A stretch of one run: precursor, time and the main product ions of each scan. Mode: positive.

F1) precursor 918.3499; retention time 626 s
611.912 [4] 612.884 [31] 613.889 [100] 614.898 [32] 915.393 [4] 918.347 [76]

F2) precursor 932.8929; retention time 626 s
102.129 [100] 612.884 [3] 613.888 [5]

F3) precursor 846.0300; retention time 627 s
184.076 [23] 369.344 [31] 369.361 [15] 549.502 [6] 571.458 [7] 590.384 [8] 600.511 [6] 758.564 [100] 828.671 [18] 828.735 [7]

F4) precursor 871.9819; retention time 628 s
547.473 [9] 549.481 [29] 551.499 [79] 575.503 [100] 577.520 [35] 599.502 [8] 601.518 [10] 603.528 [13] 854.740 [8] 855.744 [10]

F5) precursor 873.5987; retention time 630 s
552.509 [44] 574.483 [31] 575.505 [100] 576.502 [100] 577.509 [27] 599.509 [66] 600.506 [82] 601.518 [90] 786.601 [84] 856.740 [65]

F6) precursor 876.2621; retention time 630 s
574.486 [10] 575.500 [47] 576.505 [95] 577.515 [58] 578.521 [95] 579.526 [18] 601.517 [41] 602.521 [100] 603.525 [20] 858.760 [18]

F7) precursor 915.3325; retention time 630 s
609.865 [6] 610.871 [54] 611.877 [56] 612.883 [37] 613.888 [14] 614.891 [2] 915.328 [100]

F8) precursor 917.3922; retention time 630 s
611.877 [18] 612.883 [100] 613.889 [74] 614.893 [11]

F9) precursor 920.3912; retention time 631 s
612.884 [3] 613.888 [33] 614.892 [87] 615.895 [100] 616.899 [5]

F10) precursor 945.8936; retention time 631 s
88.114 [100] 89.116 [10] 614.887 [4] 615.904 [3] 663.435 [3]

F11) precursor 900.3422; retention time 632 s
263.237 [4] 575.500 [5] 577.516 [15] 599.501 [57] 601.516 [95] 603.531 [100] 605.547 [15] 627.531 [15] 865.759 [5] 883.770 [42]

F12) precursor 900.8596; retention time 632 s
575.501 [8] 577.516 [24] 599.500 [69] 601.514 [100] 603.529 [100] 605.544 [23] 627.531 [24] 865.758 [9] 883.769 [64] 897.898 [7]

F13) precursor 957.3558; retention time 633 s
59.063 [8] 369.351 [5] 551.502 [5] 577.503 [4] 657.536 [7] 921.858 [5] 939.783 [10] 940.785 [18] 957.362 [100]

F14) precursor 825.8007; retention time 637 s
523.468 [4] 524.472 [7] 551.501 [49] 552.505 [100] 579.533 [3] 580.534 [8]

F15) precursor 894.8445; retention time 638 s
88.113 [19] 577.527 [1] 597.468 [2] 829.657 [2] 847.682 [4] 859.684 [1] 859.717 [4] 877.731 [1] 891.979 [1] 894.840 [100]

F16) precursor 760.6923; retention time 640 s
88.079 [11] 88.114 [95] 116.151 [10] 125.001 [6] 184.073 [91] 185.077 [7] 220.180 [5] 519.205 [5] 760.689 [100]

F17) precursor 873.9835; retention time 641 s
184.074 [26] 575.530 [38] 576.501 [92] 577.514 [56] 600.498 [55] 786.580 [61] 786.611 [61] 855.714 [53] 856.725 [29] 856.785 [100]

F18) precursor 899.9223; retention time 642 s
537.488 [36] 551.490 [25] 565.517 [98] 575.520 [31] 579.525 [26] 599.507 [24] 600.503 [100] 601.518 [61] 602.515 [53] 626.509 [20]

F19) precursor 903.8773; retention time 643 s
576.504 [11] 601.517 [50] 602.520 [79] 603.532 [69] 604.535 [100] 605.549 [47] 606.551 [75] 629.548 [7] 630.552 [16] 886.790 [28]

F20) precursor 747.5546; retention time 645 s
147.116 [2] 161.136 [2] 259.245 [2] 319.194 [21] 337.197 [2] 337.209 [6] 369.353 [25] 369.713 [2] 379.216 [10] 747.558 [100]

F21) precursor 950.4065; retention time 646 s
88.114 [20] 577.524 [3] 605.559 [3] 613.893 [26] 644.944 [5] 645.945 [55] 646.946 [5] 831.711 [3] 879.760 [6] 950.405 [100]

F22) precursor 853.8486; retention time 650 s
551.501 [37] 552.504 [61] 579.532 [51] 580.536 [100]

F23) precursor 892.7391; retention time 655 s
549.484 [5] 563.502 [5] 565.515 [14] 577.515 [48] 579.528 [12] 591.531 [76] 593.547 [100] 605.547 [62] 619.562 [63] 633.576 [7]

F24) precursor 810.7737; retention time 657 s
184.074 [14] 369.350 [6] 370.353 [7] 509.486 [5] 537.521 [100] 551.505 [22] 565.552 [9] 750.580 [19] 793.753 [7] 810.785 [25]

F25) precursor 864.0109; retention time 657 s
563.540 [49] 564.540 [100] 565.553 [16] 566.554 [39] 566.582 [11] 589.550 [29] 590.552 [62] 604.531 [20] 846.773 [14] 846.805 [18]

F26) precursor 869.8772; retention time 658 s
579.532 [13] 580.536 [56] 581.540 [100] 582.543 [83]

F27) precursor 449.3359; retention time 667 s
59.063 [41] 102.129 [13] 449.337 [100]

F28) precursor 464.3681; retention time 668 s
74.098 [60] 88.115 [17] 88.119 [3] 149.024 [16] 343.012 [3] 447.113 [43] 447.149 [11] 447.352 [11] 464.373 [100]

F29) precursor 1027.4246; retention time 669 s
633.920 [9] 634.932 [95] 635.931 [10] 760.008 [17] 902.330 [6] 1027.423 [100]

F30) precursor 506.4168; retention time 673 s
88.113 [12] 116.143 [100] 506.413 [30]

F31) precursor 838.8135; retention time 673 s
537.521 [22] 551.506 [6] 565.552 [100] 579.541 [8] 593.580 [8] 761.497 [5] 773.528 [4] 791.545 [6] 821.791 [11] 838.813 [44]

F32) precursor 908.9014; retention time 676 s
523.472 [5] 551.502 [38] 579.534 [45] 607.565 [100] 635.596 [98] 649.611 [4] 663.627 [7]

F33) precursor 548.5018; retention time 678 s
102.130 [8] 149.059 [38] 167.071 [15] 205.131 [8] 419.351 [92] 468.384 [9] 475.414 [100] 531.405 [53] 531.466 [26] 548.498 [61]

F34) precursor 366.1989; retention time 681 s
88.112 [61] 123.109 [3] 201.043 [6] 277.214 [12] 279.093 [100] 295.227 [5] 313.224 [21] 349.256 [9] 349.299 [15] 366.202 [10]

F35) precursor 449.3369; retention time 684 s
59.063 [71] 88.110 [4] 102.126 [13] 118.068 [4] 449.336 [100]

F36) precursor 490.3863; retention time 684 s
83.091 [11] 88.116 [33] 100.113 [51] 335.109 [6] 371.243 [100] 455.337 [20]

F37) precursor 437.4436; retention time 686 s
88.113 [100] 175.104 [16] 256.965 [95] 274.975 [38] 316.988 [22] 377.252 [25] 392.291 [11] 420.338 [23] 437.439 [33] 437.450 [15]

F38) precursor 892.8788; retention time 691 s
577.517 [13] 591.566 [22] 593.585 [78] 605.543 [8] 619.598 [100] 621.623 [6] 827.660 [9] 845.668 [9] 857.703 [15] 875.837 [24]

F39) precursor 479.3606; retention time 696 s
88.113 [100] 89.116 [23]

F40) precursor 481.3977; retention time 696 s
88.112 [64] 89.117 [31] 256.991 [7] 257.008 [11] 275.008 [11] 282.053 [11] 413.272 [13] 420.973 [23] 423.350 [18] 481.399 [100]

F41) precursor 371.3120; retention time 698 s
59.062 [20] 88.116 [95] 101.061 [26] 111.046 [18] 129.054 [99] 149.120 [21] 166.954 [11] 267.008 [100] 268.977 [84] 354.374 [33]

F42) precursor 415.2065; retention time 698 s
88.115 [17] 89.116 [5] 102.129 [24] 119.080 [5] 151.075 [14] 295.193 [11] 303.137 [11] 355.157 [6] 398.232 [4] 415.207 [100]

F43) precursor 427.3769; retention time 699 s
102.128 [37] 179.119 [10] 185.113 [100] 262.980 [24] 265.067 [12] 269.203 [12] 337.849 [14] 367.216 [24] 409.317 [15] 427.371 [82]

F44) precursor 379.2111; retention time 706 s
102.129 [45] 149.023 [89] 214.953 [100] 232.971 [18] 258.955 [19] 270.990 [20] 274.987 [20] 318.996 [50] 319.093 [21] 379.212 [39]

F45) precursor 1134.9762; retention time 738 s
369.350 [22] 429.372 [22] 669.552 [4] 687.566 [6] 1099.934 [26] 1117.942 [85] 1134.969 [100]

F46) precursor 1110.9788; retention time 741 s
369.351 [19] 429.372 [26] 663.568 [6] 1075.939 [33] 1093.947 [95] 1110.973 [100]

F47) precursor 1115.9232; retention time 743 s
452.362 [2] 615.474 [20] 685.551 [9] 686.555 [3] 687.560 [2] 963.813 [16] 1044.847 [5] 1115.932 [100]

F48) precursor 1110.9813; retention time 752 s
369.350 [32] 429.372 [15] 663.567 [6] 1075.937 [6] 1093.941 [79] 1110.970 [100]

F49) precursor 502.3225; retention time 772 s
88.113 [36] 102.129 [3] 313.268 [2] 359.209 [6] 369.358 [10] 382.268 [2] 467.407 [9] 485.349 [14] 502.315 [100]

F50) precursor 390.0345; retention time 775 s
88.113 [27] 102.128 [14] 117.074 [15] 149.048 [16] 181.018 [17] 263.236 [14] 297.082 [18] 355.069 [24] 355.282 [100] 373.310 [55]

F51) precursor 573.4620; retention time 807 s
59.063 [20] 88.114 [2] 182.191 [4] 415.275 [3] 453.187 [2] 513.178 [2] 513.251 [2] 538.483 [5] 556.420 [3] 573.463 [100]

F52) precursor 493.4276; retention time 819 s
102.128 [100] 103.131 [25]

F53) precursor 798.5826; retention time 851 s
149.023 [19] 167.034 [6] 261.149 [4] 279.159 [9] 391.283 [100] 408.308 [3] 798.582 [15]

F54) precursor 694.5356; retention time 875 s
407.258 [3] 579.533 [100] 694.539 [23]

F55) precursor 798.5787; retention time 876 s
149.023 [20] 167.033 [7] 261.147 [3] 279.160 [10] 391.284 [100] 408.312 [4] 798.583 [16]

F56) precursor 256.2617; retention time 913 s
59.052 [5] 77.041 [5] 89.061 [4] 105.034 [28] 113.951 [4] 133.086 [4] 154.977 [9] 163.075 [75] 239.136 [49] 256.263 [100]

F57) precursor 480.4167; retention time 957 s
88.113 [100] 89.116 [34] 90.119 [4] 102.128 [5] 281.049 [3] 445.370 [4] 463.376 [9]

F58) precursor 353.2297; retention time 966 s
88.113 [2] 128.953 [2] 207.025 [2] 232.984 [2] 250.935 [2] 280.097 [2] 292.931 [2] 293.005 [2] 336.218 [1] 353.230 [100]

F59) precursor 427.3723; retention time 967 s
102.127 [29] 185.118 [85] 262.983 [62] 299.003 [24] 323.025 [36] 324.324 [42] 344.978 [72] 357.047 [26] 366.961 [40] 427.373 [100]

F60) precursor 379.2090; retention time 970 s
149.023 [48] 196.940 [12] 214.954 [100] 232.967 [15] 256.960 [22] 258.962 [39] 274.985 [12] 275.015 [20] 300.886 [14] 379.206 [36]

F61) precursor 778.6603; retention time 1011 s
221.047 [12] 237.042 [9] 473.327 [16] 489.322 [4] 491.340 [21] 725.618 [6] 731.575 [5] 743.619 [100] 761.629 [31] 778.658 [84]

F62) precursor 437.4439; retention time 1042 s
88.113 [84] 256.965 [100] 274.975 [33] 317.017 [12] 350.344 [8] 377.051 [8] 377.125 [16] 377.243 [12] 420.311 [9] 437.445 [45]

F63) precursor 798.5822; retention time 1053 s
149.023 [20] 167.033 [8] 261.146 [4] 279.158 [11] 391.284 [100] 798.577 [12]

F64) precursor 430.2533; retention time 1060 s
88.113 [90] 102.128 [9] 333.297 [19] 344.985 [6] 369.943 [7] 384.332 [11] 413.218 [4] 413.306 [13] 430.251 [100]

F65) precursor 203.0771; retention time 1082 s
83.000 [77] 101.009 [100] 102.023 [9] 119.020 [24] 142.037 [14] 142.929 [12] 143.018 [44] 143.055 [62] 161.065 [40] 203.076 [25]

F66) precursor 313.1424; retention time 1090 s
91.055 [75] 149.023 [100] 205.084 [23] 210.930 [5] 239.073 [4] 252.892 [4] 295.226 [15] 313.140 [25]

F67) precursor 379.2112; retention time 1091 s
149.023 [12] 172.942 [14] 196.943 [9] 214.953 [100] 232.962 [17] 256.963 [25] 258.958 [25] 275.011 [10] 276.950 [12] 318.997 [9]

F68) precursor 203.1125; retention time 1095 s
82.999 [78] 98.976 [7] 101.009 [100] 102.009 [8] 119.020 [20] 143.018 [11] 143.029 [11] 143.055 [51] 161.066 [18] 203.115 [26]

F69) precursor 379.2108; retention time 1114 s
149.022 [14] 172.941 [15] 196.944 [6] 214.953 [100] 232.966 [16] 256.963 [26] 257.003 [7] 258.953 [19] 274.973 [8] 275.010 [15]

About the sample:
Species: Rattus norvegicus
Treatment: caloric restriction 40%
Feeding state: Fed
Time: 52 weeks of diet
Genotype: low capacity runner
Material: plasma
Method: reversed phase LC-QTOF
Project: Metabolomics Workbench ST000758 - GNPS - Effects of caloric restriction in HCR/LCR rats
